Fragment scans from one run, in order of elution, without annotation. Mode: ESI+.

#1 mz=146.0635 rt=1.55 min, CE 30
{"mz_array": [55.055, 61.011, 65.006, 81.034, 82.065, 87.027, 98.060, 101.042, 129.037, 146.060], "intensity_array": [14, 13, 3, 2, 11, 12, 8, 11, 2, 100]}

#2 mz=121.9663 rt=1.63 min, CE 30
{"mz_array": [79.054, 94.065, 107.073], "intensity_array": [100, 43, 56]}

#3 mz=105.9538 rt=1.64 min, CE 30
{"mz_array": [60.045, 64.927, 88.040, 105.954], "intensity_array": [9, 100, 1, 1]}

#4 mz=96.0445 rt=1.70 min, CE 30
{"mz_array": [78.034, 96.044], "intensity_array": [2, 100]}

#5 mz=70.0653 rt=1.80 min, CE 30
{"mz_array": [68.050, 70.065], "intensity_array": [2, 100]}

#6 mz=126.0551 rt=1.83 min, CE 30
{"mz_array": [108.044, 126.055], "intensity_array": [16, 100]}

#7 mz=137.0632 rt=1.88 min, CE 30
{"mz_array": [55.055, 73.065, 94.065, 119.053, 122.037, 137.060], "intensity_array": [61, 68, 17, 18, 25, 100]}

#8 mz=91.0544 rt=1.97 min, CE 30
{"mz_array": [65.039, 91.054], "intensity_array": [15, 100]}

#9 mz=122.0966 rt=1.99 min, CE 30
{"mz_array": [79.054, 122.097], "intensity_array": [1, 100]}

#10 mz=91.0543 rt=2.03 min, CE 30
{"mz_array": [65.039, 91.054], "intensity_array": [15, 100]}

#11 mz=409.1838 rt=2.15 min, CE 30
{"mz_array": [203.052, 409.184], "intensity_array": [2, 100]}

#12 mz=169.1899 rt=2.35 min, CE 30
{"mz_array": [59.049, 101.060, 169.190], "intensity_array": [9, 100, 66]}

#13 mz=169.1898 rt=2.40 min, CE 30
{"mz_array": [59.049, 101.060, 109.065, 169.190], "intensity_array": [9, 100, 1, 69]}

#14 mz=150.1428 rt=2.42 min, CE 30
{"mz_array": [60.081, 91.069, 150.143], "intensity_array": [8, 100, 28]}

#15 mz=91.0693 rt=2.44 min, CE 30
{"mz_array": [65.039, 91.069], "intensity_array": [3, 100]}

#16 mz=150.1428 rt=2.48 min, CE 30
{"mz_array": [60.081, 91.069, 150.143], "intensity_array": [9, 100, 28]}

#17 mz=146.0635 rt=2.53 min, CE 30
{"mz_array": [55.055, 61.011, 65.006, 82.065, 87.026, 98.060, 101.042, 121.966, 122.969, 146.061], "intensity_array": [30, 26, 6, 21, 21, 17, 21, 18, 14, 100]}

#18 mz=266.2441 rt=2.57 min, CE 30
{"mz_array": [85.029, 102.128, 109.029, 145.049, 150.078], "intensity_array": [1, 100, 5, 1, 2]}

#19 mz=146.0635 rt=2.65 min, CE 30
{"mz_array": [55.055, 61.011, 82.065, 87.026, 98.060, 101.042, 121.966, 128.071, 129.055, 146.062], "intensity_array": [47, 33, 43, 29, 28, 36, 25, 30, 19, 100]}

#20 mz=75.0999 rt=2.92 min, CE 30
{"mz_array": [75.100], "intensity_array": [100]}

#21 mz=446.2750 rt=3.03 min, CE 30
{"mz_array": [59.061, 60.056, 60.081], "intensity_array": [18, 1, 100]}

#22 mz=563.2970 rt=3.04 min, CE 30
{"mz_array": [117.057, 128.050, 145.052, 160.076], "intensity_array": [2, 2, 8, 100]}

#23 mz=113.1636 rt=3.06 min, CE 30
{"mz_array": [67.054, 69.054, 70.029, 96.008], "intensity_array": [76, 50, 100, 53]}

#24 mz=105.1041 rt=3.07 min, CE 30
{"mz_array": [58.065, 59.069, 60.081, 61.084], "intensity_array": [6, 7, 68, 100]}

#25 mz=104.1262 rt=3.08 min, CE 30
{"mz_array": [58.065, 59.073, 60.081], "intensity_array": [8, 3, 100]}

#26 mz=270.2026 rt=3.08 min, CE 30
{"mz_array": [60.081, 104.107], "intensity_array": [1, 100]}

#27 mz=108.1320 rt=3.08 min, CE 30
{"mz_array": [58.065, 59.073, 60.081, 61.087, 108.132], "intensity_array": [2, 1, 11, 7, 100]}

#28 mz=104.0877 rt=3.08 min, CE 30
{"mz_array": [58.065, 59.073, 60.081], "intensity_array": [9, 3, 100]}

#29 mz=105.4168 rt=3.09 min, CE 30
{"mz_array": [58.066, 59.069, 60.081, 61.084], "intensity_array": [6, 8, 71, 100]}

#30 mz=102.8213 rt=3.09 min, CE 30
{"mz_array": [56.456], "intensity_array": [100]}

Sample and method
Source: Arabidopsis thaliana
Instrument: Thermo Q Exactive HF hybrid Orbitrap
Method: HILIC amide, positive mode
Material: plant tissue
Study: Arabidopsis Nit1 knockout metabolomics
Repository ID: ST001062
